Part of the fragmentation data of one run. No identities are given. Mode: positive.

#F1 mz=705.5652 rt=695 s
705.566 100
365.140 32
283.263 5
366.140 4
309.276 3

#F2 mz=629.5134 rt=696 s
629.512 100
309.280 12
627.499 4
347.261 4
307.259 4

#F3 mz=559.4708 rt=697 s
559.473 100
255.236 42
227.200 7
283.268 7
256.240 5

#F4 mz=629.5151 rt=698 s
629.513 100
347.256 8
309.276 7
627.500 5
319.190 5
335.170 5

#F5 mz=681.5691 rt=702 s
681.567 100
365.137 29
337.105 13
366.142 5
338.109 4
679.541 4
339.292 3

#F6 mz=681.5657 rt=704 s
681.566 100
365.137 41
337.105 22
366.145 10
679.556 3
284.270 3
365.070 3
338.111 2
679.512 2
339.293 2
337.281 2
283.265 1
285.282 1

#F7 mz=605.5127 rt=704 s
605.516 100
603.500 12
264.271 5
282.279 3
603.432 2

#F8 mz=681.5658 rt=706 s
681.565 100
365.138 47
337.106 21
366.139 10
338.111 5
283.269 2
367.142 2
679.558 2
337.277 2
309.285 1

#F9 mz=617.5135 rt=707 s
617.514 100
540.008 1

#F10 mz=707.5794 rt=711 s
707.579 100
365.137 71
366.141 16
367.143 3
380.249 3
705.581 2
563.380 2
438.297 2
467.310 2
409.263 2
447.297 2
554.369 2
621.435 2
505.333 2
496.330 2
705.812 2
310.285 2

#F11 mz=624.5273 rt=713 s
622.030 100
624.526 46
540.006 11
477.990 4
558.017 4
455.988 3
393.972 2
475.997 2
413.977 2
264.270 2
415.976 2
351.958 1
541.003 1
331.954 1

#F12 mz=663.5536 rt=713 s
663.556 100
661.547 4
283.267 2
661.491 1

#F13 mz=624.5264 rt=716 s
622.030 100
624.527 14
540.006 9
309.279 8
558.019 4
477.989 4
413.977 2
475.995 2
415.974 2
455.989 2
393.976 1
331.954 1
541.013 1
339.183 1

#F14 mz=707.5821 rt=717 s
707.580 100
365.137 58
366.141 11
438.293 4
496.332 3
309.282 3
447.295 3
621.429 3
679.457 3
389.254 3
409.273 2
525.863 2
310.288 2
367.138 2
505.333 2
525.347 2
705.555 2
563.383 2

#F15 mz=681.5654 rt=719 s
365.137 100
681.566 93
337.106 45
366.142 21
338.108 10
309.282 3
367.145 2
678.552 2
679.508 2
133.974 1
243.105 1

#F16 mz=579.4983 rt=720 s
579.497 100
236.238 11
254.252 3
250.253 2
264.270 2
237.243 2
224.239 1
562.551 1
238.252 1
278.286 1
208.208 1
268.264 1

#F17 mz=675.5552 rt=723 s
675.555 100
365.137 17
283.266 8
337.104 8
366.144 2
307.263 2
284.268 1
308.265 1
309.272 1
338.105 1
673.536 1

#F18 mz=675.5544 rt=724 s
675.556 100
365.136 17
283.265 11
337.106 8
366.143 2
284.267 2
308.267 1
338.106 1
673.554 1

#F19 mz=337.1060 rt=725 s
337.106 100
335.185 12

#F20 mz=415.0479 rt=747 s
149.060 100
105.033 27
239.001 22
283.027 20
150.985 12
195.013 12
230.995 10
150.063 9
212.987 9
168.996 6
265.015 5
257.015 5
194.979 5
284.032 4
415.047 4
371.049 3
176.998 3
240.004 3

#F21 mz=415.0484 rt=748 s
149.061 100
105.033 33
283.029 25
239.002 15
212.986 11
195.010 8
150.983 7
150.065 7
265.018 6
415.052 6
284.030 5
177.001 5
230.995 4
168.997 3
343.035 3
240.006 3

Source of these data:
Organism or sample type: Homo sapiens
Instrument: maXis
Preparation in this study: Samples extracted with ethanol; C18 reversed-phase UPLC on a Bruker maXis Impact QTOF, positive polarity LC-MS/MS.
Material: feces
Method: C18 RP-UPLC maXis Impact positive mode
Clinical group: healthy late preterm infant
Keywords: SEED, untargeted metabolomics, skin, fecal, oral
